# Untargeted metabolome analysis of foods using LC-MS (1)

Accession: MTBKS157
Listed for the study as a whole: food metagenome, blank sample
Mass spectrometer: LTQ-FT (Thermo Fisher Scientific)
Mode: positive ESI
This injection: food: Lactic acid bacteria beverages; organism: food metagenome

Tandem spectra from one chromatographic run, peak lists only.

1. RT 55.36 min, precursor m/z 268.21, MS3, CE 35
- S (50-100%): 212.0514
- W (0-15%): 252.1566

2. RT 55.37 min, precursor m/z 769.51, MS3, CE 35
- S (50-100%): 672.5181
- W (0-15%): 509.1004,626.4254,654.5199,673.3318

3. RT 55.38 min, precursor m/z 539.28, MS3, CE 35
- S (50-100%): 279.1829

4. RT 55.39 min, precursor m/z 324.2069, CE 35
- S (50-100%): 268.1311

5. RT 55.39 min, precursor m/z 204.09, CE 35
- S (50-100%): 144.0086,167.8724
- M (15-50%): 114.0172,125.9488,137.9962,156.0893,185.9787
- W (0-15%): 96.0067,145.0438,149.9155,162.1031

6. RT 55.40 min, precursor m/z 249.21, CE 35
- S (50-100%): 173.0137
- M (15-50%): 114.8502,231.0738
- W (0-15%): 116.8939,174.8504,191.1506,203.0880,213.0318

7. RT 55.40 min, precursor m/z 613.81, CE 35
- S (50-100%): 475.1772,551.7969,595.1557
- M (15-50%): 369.0185,442.5304,497.1360,518.0715,523.9078,549.6442,586.5438,593.0656,596.2595
- W (0-15%): 455.3605,457.0991,469.3594,482.1765,483.4804,493.0932,567.9224

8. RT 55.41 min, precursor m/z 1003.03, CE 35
- S (50-100%): 716.5404
- M (15-50%): 697.4542
- W (0-15%): 724.3966,948.3503

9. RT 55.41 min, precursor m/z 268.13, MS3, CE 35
- S (50-100%): 212.1200

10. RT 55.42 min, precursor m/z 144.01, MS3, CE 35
- S (50-100%): 125.9585

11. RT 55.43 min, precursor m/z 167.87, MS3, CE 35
- S (50-100%): 109.9110,125.8831
- M (15-50%): 150.0928
- W (0-15%): 98.0784,127.0347,138.0129

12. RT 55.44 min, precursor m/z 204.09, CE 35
- S (50-100%): 143.9535,167.9204
- M (15-50%): 113.9860,125.9133,138.0020,156.0087,186.0919
- W (0-15%): 95.8731,144.9827,150.0946,161.9407,186.9472

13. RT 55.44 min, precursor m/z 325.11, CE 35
- S (50-100%): 268.1184
- M (15-50%): 269.1678
- W (0-15%): 212.0684,288.9500,307.2537

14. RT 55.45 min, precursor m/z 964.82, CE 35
- S (50-100%): 658.2193,687.6471,920.1857
- M (15-50%): 399.9261,686.2451,701.0512,706.4014,707.3605,798.6028,857.2263,901.4047,946.5139
- W (0-15%): 327.0164,498.1182,650.4444,742.3981,856.6239,866.2207

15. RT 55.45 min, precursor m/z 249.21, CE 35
- S (50-100%): 172.9319
- M (15-50%): 231.0491
- W (0-15%): 132.9791,174.9391,189.0878,202.9453,205.0758,207.1444

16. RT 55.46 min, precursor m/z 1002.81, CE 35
- S (50-100%): 802.3815,925.4281

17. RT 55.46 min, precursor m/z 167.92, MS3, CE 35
- S (50-100%): 109.9851,126.0244,149.9700
- M (15-50%): 137.9154
- W (0-15%): 80.9062,84.7479,121.9737,127.0804,139.9254,159.7637

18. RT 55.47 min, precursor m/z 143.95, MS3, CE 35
- S (50-100%): 125.9958

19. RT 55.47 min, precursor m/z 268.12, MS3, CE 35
- S (50-100%): 212.0506
- W (0-15%): 252.1982

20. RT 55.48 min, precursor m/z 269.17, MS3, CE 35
- S (50-100%): 213.2017
- M (15-50%): 212.0262
- W (0-15%): 121.1939,184.2082

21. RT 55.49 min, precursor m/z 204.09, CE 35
- S (50-100%): 113.9476,125.9128,143.9978,167.9302,186.0308
- M (15-50%): 137.9426,156.0108
- W (0-15%): 83.9453,96.0288,126.8918,144.8211,150.0118

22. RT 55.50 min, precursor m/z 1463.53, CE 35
- S (50-100%): 813.2377,1194.1790,1364.0063,1416.4094
- M (15-50%): 882.9915,1075.5221,1303.7500,1323.2607
- W (0-15%): 436.1654,1054.2971

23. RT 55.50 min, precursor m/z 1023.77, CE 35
- S (50-100%): 1004.6252
- M (15-50%): 777.6370
- W (0-15%): 577.8188,727.6329,783.4863,890.2268,928.7191,1006.9507

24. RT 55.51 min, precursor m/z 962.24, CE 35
- S (50-100%): 778.1339,901.7116,945.0479
- M (15-50%): 764.4169
- W (0-15%): 411.8276

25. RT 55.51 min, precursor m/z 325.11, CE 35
- S (50-100%): 268.1532
- M (15-50%): 269.2446

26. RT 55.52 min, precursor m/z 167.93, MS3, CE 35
- S (50-100%): 110.0693,126.0620,137.9857,149.9453
- M (15-50%): 122.1052,126.9677
- W (0-15%): 96.0759,123.9160

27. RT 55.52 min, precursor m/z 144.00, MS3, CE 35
- S (50-100%): 125.9814

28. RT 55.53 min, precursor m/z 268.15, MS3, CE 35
- S (50-100%): 212.0034

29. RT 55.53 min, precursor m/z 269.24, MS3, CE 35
- S (50-100%): 213.1518
- M (15-50%): 212.0723

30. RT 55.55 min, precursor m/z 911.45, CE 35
- S (50-100%): 539.4261,540.5400,633.3700
- M (15-50%): 470.3385,605.5349,632.0528,750.0729,751.4062,806.3997,825.2750,839.6613
- W (0-15%): 341.2856,807.5829,884.6378,890.1928
